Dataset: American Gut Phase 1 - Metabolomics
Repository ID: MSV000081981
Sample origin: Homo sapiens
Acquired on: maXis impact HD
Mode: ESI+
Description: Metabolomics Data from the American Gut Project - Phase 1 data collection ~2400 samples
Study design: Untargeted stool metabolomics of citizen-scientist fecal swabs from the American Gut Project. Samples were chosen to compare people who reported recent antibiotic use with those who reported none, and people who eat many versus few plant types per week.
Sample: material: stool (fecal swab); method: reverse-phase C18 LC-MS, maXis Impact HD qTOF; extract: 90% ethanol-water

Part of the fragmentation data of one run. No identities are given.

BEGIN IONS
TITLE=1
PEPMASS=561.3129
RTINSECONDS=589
559.3793 999
559.5137 275
310.3143 164
309.3271 136
87.0433 113
282.2791 95
355.2455 91
515.3265 91
124.0848 89
558.5302 82
226.1271 77
256.0242 70
369.2224 66
559.2985 66
175.1285 64
557.4594 57
281.2932 55
406.4185 55
END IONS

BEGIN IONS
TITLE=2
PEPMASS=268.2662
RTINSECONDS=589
207.2151 999
98.9870 974
100.1184 749
205.1096 425
END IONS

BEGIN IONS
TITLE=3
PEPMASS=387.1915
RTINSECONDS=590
385.2577 999
213.0909 198
341.1920 198
77.0053 177
265.0162 156
371.2239 156
369.2659 120
END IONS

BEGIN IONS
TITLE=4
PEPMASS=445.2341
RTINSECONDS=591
445.2375 999
443.3340 626
443.2637 125
399.2344 89
173.1353 84
398.2883 79
299.1315 69
425.2845 59
END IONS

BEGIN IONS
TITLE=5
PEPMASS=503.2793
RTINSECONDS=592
503.2807 999
457.2792 161
459.2961 91
499.3650 88
500.3764 73
336.2513 68
501.3284 66
102.1308 62
315.2024 47
462.9760 46
350.3421 44
435.2233 38
496.8314 38
111.1113 37
438.1953 37
478.5256 35
END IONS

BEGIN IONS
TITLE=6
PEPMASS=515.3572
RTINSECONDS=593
515.3519 999
470.4068 86
513.3420 82
132.9898 77
512.3430 77
320.3014 71
377.0414 71
280.2842 64
102.0620 62
513.0094 57
98.9809 53
479.0463 53
177.1241 51
260.8811 51
470.0369 49
331.3031 46
469.3492 46
411.2774 44
END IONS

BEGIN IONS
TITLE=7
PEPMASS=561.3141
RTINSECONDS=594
559.3877 999
559.5258 140
519.2805 110
558.4454 85
235.0838 70
384.7701 70
520.2669 70
337.2359 68
455.1021 64
363.2808 57
82.9417 55
327.3449 53
558.9615 53
394.9915 50
516.3134 50
443.2354 46
521.2662 46
98.9836 42
END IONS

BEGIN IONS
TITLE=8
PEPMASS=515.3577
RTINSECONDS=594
515.3540 999
469.3122 73
84.0411 71
513.3422 71
256.2640 68
133.0876 63
353.2248 56
483.7883 52
495.3717 52
148.9278 47
175.0327 47
205.1074 42
513.6648 42
311.1257 40
472.9847 40
475.0049 40
238.9354 38
END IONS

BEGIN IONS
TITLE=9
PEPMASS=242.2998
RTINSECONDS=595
85.0971 999
171.2206 388
86.1013 333
185.1151 289
END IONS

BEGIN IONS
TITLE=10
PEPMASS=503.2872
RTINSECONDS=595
503.2816 999
457.2764 229
501.3819 145
501.3444 134
400.2366 99
87.0433 66
253.0509 53
438.0404 51
500.9539 44
372.9643 42
483.3556 40
500.4812 40
END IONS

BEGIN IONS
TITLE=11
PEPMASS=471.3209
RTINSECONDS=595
471.3265 999
468.5359 124
243.2848 79
304.9737 79
429.9963 79
187.0390 65
338.2399 58
426.1534 55
END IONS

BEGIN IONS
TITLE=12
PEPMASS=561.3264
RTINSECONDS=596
561.3218 999
559.3843 502
559.5095 184
515.3111 148
559.1752 79
557.5139 66
356.0892 58
264.2757 56
310.3020 51
519.2415 51
558.5290 51
372.3029 44
559.4496 44
327.3371 43
495.2937 41
519.0003 41
476.2717 38
481.2048 35
END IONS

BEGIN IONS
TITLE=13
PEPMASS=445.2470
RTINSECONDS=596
443.3290 999
443.2964 585
399.2388 507
314.7327 289
283.2789 242
90.9734 226
226.1102 211
375.1523 187
274.8568 180
308.1516 180
83.0807 172
443.2500 164
378.8959 140
442.7571 133
165.0884 125
442.3698 125
END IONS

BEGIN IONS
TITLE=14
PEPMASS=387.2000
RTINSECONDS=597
387.1974 999
385.2582 330
342.1881 116
300.1435 110
89.0520 88
384.3876 74
385.3432 74
346.9714 69
210.1864 58
292.2116 52
227.1705 50
305.9751 47
341.1268 47
273.0705 44
END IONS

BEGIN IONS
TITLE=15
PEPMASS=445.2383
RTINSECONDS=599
445.2405 999
443.3019 283
341.2039 86
140.0453 67
226.1182 65
399.2163 65
399.2420 61
400.2365 61
334.8961 49
346.1337 49
353.8260 37
END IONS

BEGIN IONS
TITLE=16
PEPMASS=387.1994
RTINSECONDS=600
387.2000 999
385.2504 435
341.1913 240
299.0499 126
225.1372 101
80.9484 98
344.3863 85
283.2716 82
339.3418 76
284.1615 66
206.0581 57
344.9903 54
END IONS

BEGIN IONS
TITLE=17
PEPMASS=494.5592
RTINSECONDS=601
494.5641 999
98.9807 66
85.1023 55
492.3281 47
143.1429 46
242.2874 46
435.3723 39
257.1456 32
318.1592 29
311.8258 27
489.8193 27
287.7926 26
401.2061 24
438.1555 24
319.7931 23
435.2506 23
453.3262 23
END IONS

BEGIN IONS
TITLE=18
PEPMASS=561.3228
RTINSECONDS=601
561.3223 999
559.3815 912
559.5207 248
515.3254 141
282.2718 104
558.4529 85
310.3123 68
469.3034 57
124.0848 48
519.2598 48
222.9810 47
517.3240 47
559.3059 47
558.5443 43
277.0353 40
555.9302 38
237.1424 36
559.4717 34
END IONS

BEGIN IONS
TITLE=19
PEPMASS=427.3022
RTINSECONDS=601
427.3028 999
425.3334 129
161.0976 87
103.0357 81
425.1742 66
177.0928 63
279.1578 63
290.9630 60
424.4424 48
END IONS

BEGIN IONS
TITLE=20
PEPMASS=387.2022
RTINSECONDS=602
387.2002 999
385.2495 345
341.1948 156
149.0946 104
385.2865 96
384.4084 90
284.8081 75
283.1448 58
342.1911 58
355.0753 46
END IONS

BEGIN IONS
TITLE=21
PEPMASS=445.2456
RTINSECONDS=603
445.2409 999
443.3407 207
443.3029 108
399.2329 92
400.2378 71
92.1215 67
396.9875 41
443.1471 36
341.1934 35
90.9749 33
283.1562 30
385.1502 28
430.0890 28
END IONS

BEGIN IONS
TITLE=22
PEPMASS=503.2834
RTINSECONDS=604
503.2816 999
501.3801 162
457.2958 157
501.2947 107
243.2924 99
399.2309 99
121.0286 80
426.3676 74
415.2192 66
458.2821 66
250.1767 63
198.9783 58
311.2903 52
500.3875 52
END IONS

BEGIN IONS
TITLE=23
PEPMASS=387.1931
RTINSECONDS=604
385.2535 999
385.2908 363
341.1935 357
372.2404 181
283.1524 161
133.0834 145
193.1218 129
317.1584 129
220.9500 114
317.0510 109
329.0081 104
342.1946 104
299.1553 93
385.1834 88
END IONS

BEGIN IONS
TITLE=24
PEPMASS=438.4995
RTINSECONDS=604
98.9826 999
349.3110 32
END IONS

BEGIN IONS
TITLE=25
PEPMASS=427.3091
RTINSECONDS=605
427.3051 999
269.8807 112
161.0162 90
184.1643 80
167.0714 75
346.0916 72
380.3056 67
412.3023 65
206.0898 60
386.2523 60
408.2182 60
309.9747 57
161.1430 55
165.0879 52
176.1194 52
136.0731 50
END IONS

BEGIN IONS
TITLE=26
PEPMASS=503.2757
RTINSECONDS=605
503.2819 999
501.3757 233
458.2773 150
501.3436 118
457.2111 109
254.9748 89
311.2935 86
140.0359 83
133.0826 77
311.0217 73
179.0993 70
437.1870 67
443.3849 64
498.4287 57
155.0633 54
498.2389 54
399.2352 51
499.0896 51
END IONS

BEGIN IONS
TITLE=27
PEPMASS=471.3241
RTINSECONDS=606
471.3306 999
133.0854 168
422.2447 85
468.4577 75
468.4208 65
109.0982 63
469.1950 53
376.8117 50
411.0707 50
469.2833 50
468.2536 48
219.8640 43
404.0783 43
END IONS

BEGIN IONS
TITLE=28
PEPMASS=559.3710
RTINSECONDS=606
559.3787 999
556.3662 90
519.2712 86
557.3616 84
557.4914 80
557.4367 66
256.0204 64
393.1602 58
112.8886 57
89.0559 55
509.5002 55
527.3384 55
335.0645 53
172.1151 47
389.2062 47
525.4556 47
493.2294 46
539.3402 42
END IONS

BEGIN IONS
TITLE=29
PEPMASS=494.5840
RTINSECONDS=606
256.2627 999
240.2707 924
268.9680 774
478.4814 774
268.3056 649
457.3395 574
343.8100 549
239.1659 524
396.1889 524
98.9829 475
465.3772 475
467.3466 450
489.8041 450
267.1764 425
437.3801 425
438.4943 425
END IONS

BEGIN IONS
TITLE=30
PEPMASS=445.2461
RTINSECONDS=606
443.3310 999
399.2365 639
400.2335 390
112.9571 250
283.1573 240
113.1313 230
353.2218 210
426.3117 210
341.1900 190
443.2395 180
354.0727 170
END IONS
